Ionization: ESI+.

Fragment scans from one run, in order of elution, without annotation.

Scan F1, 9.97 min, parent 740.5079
227.8097:10 233.2022:9 243.1617:13 261.1468:13 264.1886:14 274.8537:10 311.2911:13 415.9621:10 496.8314:12 683.0587:12 687.1326:20 738.0686:12 738.6451:13 740.5118:100

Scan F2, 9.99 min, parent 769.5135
179.1171:10 206.1463:10 316.0164:10 394.7660:10 395.0131:13 594.0731:11 726.5380:10 754.9970:10 765.4999:12 766.5306:12 767.5346:26 767.7788:49 767.8521:18 769.5245:100

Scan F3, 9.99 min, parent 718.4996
215.1441:35 245.0867:45 251.0491:44 252.1267:37 294.8835:39 409.2447:42 454.9762:42 533.3500:41 622.6581:38 663.4510:75 708.4554:39 715.5042:52 715.5928:44 718.4991:100

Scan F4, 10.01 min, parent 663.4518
251.0433:16 327.0713:18 383.1429:24 384.1358:15 439.1991:42 440.2109:19 495.2642:61 496.2728:14 551.3262:36 552.3344:36 607.3994:37 608.3954:11 660.6040:20 663.4595:100

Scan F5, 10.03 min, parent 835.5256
173.0779:100 174.0824:10 832.8856:12 833.2374:12 833.5589:7

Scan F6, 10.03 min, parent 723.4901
607.3920:6 663.4544:6 664.4568:6 685.4359:100 686.4394:23 720.8178:6 721.1525:12 721.4976:9

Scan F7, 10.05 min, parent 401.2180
263.0567:6 316.9913:5 327.9902:5 352.6783:21 353.1575:5 353.1837:7 353.6767:10 354.1740:6 368.0103:6 377.9936:8 389.7076:15 399.1646:7 399.2014:6 399.3084:100

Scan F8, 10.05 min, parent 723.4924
383.1420:6 439.2014:5 495.2675:6 551.3315:5 663.4519:14 685.4348:100 686.4377:27 720.8223:10 721.1570:13 721.4891:14 721.8311:6

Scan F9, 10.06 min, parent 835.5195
173.0789:100 174.0781:6 262.0800:4 435.3019:5 803.5946:5 811.7443:5 820.3066:4 832.9017:8 833.2264:10 833.5626:14 833.8839:10

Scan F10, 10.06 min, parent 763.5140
101.0710:100 102.0749:13 233.8166:12 311.2033:11 435.9536:11 489.8317:11 583.2165:11 703.2491:15 706.1403:19 706.4705:22 706.8204:15 761.5552:20 761.7064:14 763.5186:24

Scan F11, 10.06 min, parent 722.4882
383.1439:5 439.2008:7 495.2596:12 552.3330:6 607.3945:9 608.4059:6 663.4509:17 664.4577:6 685.4355:100 686.4403:30 718.9984:7 719.5031:8 720.5098:5 720.8264:14

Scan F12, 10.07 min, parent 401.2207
115.9649:6 352.6770:21 353.1793:6 353.6798:5 357.9978:5 359.0107:5 367.9987:12 378.0013:9 379.0043:8 380.9374:4 387.0063:9 390.9197:4 399.1951:5 399.3094:100

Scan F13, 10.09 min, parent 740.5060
166.1287:10 181.0823:9 380.2435:14 589.1255:10 670.9664:10 673.0556:10 685.4514:12 687.4535:12 695.4679:11 736.7474:10 736.9571:9 738.1896:13 738.5282:12 740.5068:100

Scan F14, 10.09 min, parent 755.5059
81.0292:38 90.0913:33 214.9655:34 338.8939:33 416.8943:34 423.3309:36 448.7872:45 488.8198:33 583.1797:34 685.4466:85 697.8284:36 712.8584:37 735.8282:40 753.5245:100

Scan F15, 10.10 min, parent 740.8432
218.1111:14 251.1640:11 286.8578:12 306.1888:12 339.9045:11 554.3755:13 685.3779:11 685.4279:28 687.4526:11 706.4583:10 708.4879:10 721.8481:10 737.7448:12 740.8431:100

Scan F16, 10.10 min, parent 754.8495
174.1483:11 215.1454:10 283.1952:11 343.8916:10 487.9782:9 517.0609:13 540.3722:9 685.4481:12 750.8335:15 751.0015:9 751.5137:27 752.5092:18 752.6134:10 754.8522:100

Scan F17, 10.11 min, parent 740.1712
117.0794:8 124.1163:11 133.9627:8 166.1234:8 285.1221:8 343.2361:10 467.3434:10 493.3138:7 583.8137:9 603.5330:8 625.4218:8 654.4345:8 738.5253:21 740.1692:100

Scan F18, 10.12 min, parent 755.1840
115.0786:9 172.1087:10 240.1663:10 265.9774:12 285.7128:9 340.2400:10 355.4309:10 622.4650:10 674.9876:13 746.9003:9 752.5527:15 753.2678:13 753.5123:10 755.1797:100

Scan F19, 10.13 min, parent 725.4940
495.2592:8 663.4443:7 664.4435:4 685.4356:100 686.4415:43 687.4391:11 721.4987:5 725.4992:8

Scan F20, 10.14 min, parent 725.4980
233.1778:5 383.1382:4 607.3917:4 663.4594:6 664.4354:4 664.4753:5 685.4347:100 686.4395:58 687.4456:13 706.4878:4 713.2584:5 722.4965:5

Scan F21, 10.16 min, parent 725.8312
108.0849:4 198.0520:5 337.2420:5 383.1436:5 403.2811:5 445.3172:5 558.9083:5 607.3989:5 663.4419:10 680.4454:5 685.4375:100 686.4408:46 687.4424:10 725.8372:55

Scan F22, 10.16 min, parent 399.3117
115.9616:6 135.9618:3 149.9875:5 151.9803:3 152.0802:5 163.0707:4 222.0262:4 233.0773:4 321.2680:4 324.2419:3 359.1646:4 397.1688:4 397.3324:6 399.3087:100

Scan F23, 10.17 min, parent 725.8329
118.0865:6 267.1718:6 293.1830:6 330.9907:5 438.2945:5 495.2708:6 551.3304:7 663.4584:7 682.6280:8 685.4345:100 686.4362:43 687.4423:7 722.5246:6 725.8309:32

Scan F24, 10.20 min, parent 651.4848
87.0270:12 120.9853:15 166.9987:11 190.9020:10 247.0848:12 261.1314:12 321.2227:12 375.2375:13 450.8441:11 595.4022:11 648.4525:11 649.4478:21 649.5574:12 651.4931:100

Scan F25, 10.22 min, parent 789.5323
124.0883:31 236.1614:20 268.9378:21 280.1426:22 339.8999:31 435.2688:20 494.3348:24 561.3573:22 579.0032:20 603.4105:23 699.4926:24 718.9271:23 786.7786:26 789.5261:100

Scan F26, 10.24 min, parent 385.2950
80.9471:5 112.0773:7 137.0567:6 158.9553:5 219.0491:5 229.0043:5 302.1357:5 317.0742:5 338.3392:7 357.2747:5 383.0033:5 383.1698:4 383.2772:13 385.2962:100

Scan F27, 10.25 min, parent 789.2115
82.0348:21 175.1329:33 189.0455:17 266.1834:30 269.2707:19 539.0414:19 603.0062:17 670.9683:17 768.0513:17 771.7921:20 786.5222:20 786.5641:23 787.5816:18 789.2153:100

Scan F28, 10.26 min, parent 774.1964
99.0808:27 117.0911:34 281.0125:21 396.8372:27 409.2722:50 448.3029:24 612.9125:22 639.1125:22 757.9863:22 770.1924:30 771.6727:22 772.0239:31 772.5429:39 774.1984:100

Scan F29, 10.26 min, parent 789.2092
125.0840:46 233.1824:45 264.7610:39 301.2131:50 390.3162:43 456.8233:42 532.0471:45 533.5516:51 617.0590:50 670.4666:41 726.4955:53 764.5189:63 785.6302:51 789.2010:100

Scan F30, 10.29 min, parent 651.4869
97.0656:7 126.0978:8 132.9824:7 311.2149:10 312.1352:7 355.1469:8 460.2865:7 484.2830:7 485.0273:8 568.3206:8 647.9385:7 649.4012:11 649.4553:13 651.4962:100

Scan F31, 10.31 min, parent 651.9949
132.9892:17 264.2679:18 283.0206:15 311.2816:14 318.0139:17 353.1513:12 404.9948:13 488.4030:12 605.8877:17 621.2919:18 623.9717:16 648.1959:13 649.7130:14 651.9929:100

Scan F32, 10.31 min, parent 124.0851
83.0595:2 107.0591:2 124.0871:100

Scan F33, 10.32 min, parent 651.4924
137.9655:8 138.0999:8 162.9826:7 169.0970:8 241.0459:9 291.2181:8 341.1570:12 371.2510:9 587.9567:9 606.9705:8 648.1839:10 649.3402:13 649.4547:21 651.4913:100

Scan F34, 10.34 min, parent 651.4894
97.0302:11 103.0141:8 113.1333:13 323.1617:12 355.2487:8 363.1473:10 428.4212:9 467.8280:8 522.9686:9 608.4626:10 610.2987:8 648.9495:9 649.4434:14 651.4885:100

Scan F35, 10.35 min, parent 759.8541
101.0694:11 117.0887:18 159.1364:9 267.1798:8 291.2189:9 308.8777:9 394.7673:10 473.3127:9 639.5396:9 755.8534:12 756.4756:8 757.5953:17 758.0349:8 759.8556:100

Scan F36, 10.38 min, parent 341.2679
103.0135:11 173.0145:7 190.8984:7 191.0666:5 195.0607:8 209.0920:5 214.1091:7 283.1159:8 287.0122:7 315.1653:5 323.0114:7 323.3292:6 339.1774:8 341.2643:100

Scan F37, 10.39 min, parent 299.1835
83.0950:9 89.0595:17 108.0547:6 133.0874:6 146.1004:8 159.9750:7 195.1044:7 207.9538:8 214.9890:7 232.9980:7 241.1171:7 253.1762:5 258.1574:5 299.1826:100

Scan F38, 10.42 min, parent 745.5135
117.0929:14 158.9674:15 215.1524:17 267.1766:13 272.9650:13 273.1954:20 322.2151:17 325.2273:27 429.2353:14 443.0931:15 735.3129:21 741.4994:15 742.5295:24 745.5133:100

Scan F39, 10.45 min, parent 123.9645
107.1663:56 123.9651:100

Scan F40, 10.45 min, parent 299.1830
97.1008:8 132.9893:8 147.0067:10 162.0477:6 231.1009:7 240.1796:6 254.1445:5 283.1790:7 297.1614:16 299.1834:100

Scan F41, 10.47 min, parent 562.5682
281.2982:42 282.2834:19 310.2985:4 393.2300:4 515.2421:4 559.5172:100 560.3350:6 560.5179:47 562.5720:80

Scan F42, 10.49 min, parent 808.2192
194.1980:21 217.1066:23 233.0776:24 365.9987:59 380.7554:24 562.8651:21 594.9105:21 702.1403:21 757.5098:39 769.0385:21 803.8254:23 805.5413:22 806.5673:48 808.2216:100

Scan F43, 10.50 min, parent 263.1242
80.9463:7 133.0964:8 176.0220:6 189.0960:6 191.1394:8 191.8890:8 197.9805:8 221.8812:10 238.8807:9 261.1340:100

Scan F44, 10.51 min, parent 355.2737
174.0639:54 175.0088:30 193.0846:28 211.1795:21 352.9852:39 353.2127:39 353.2582:27 353.3490:100 353.6794:26
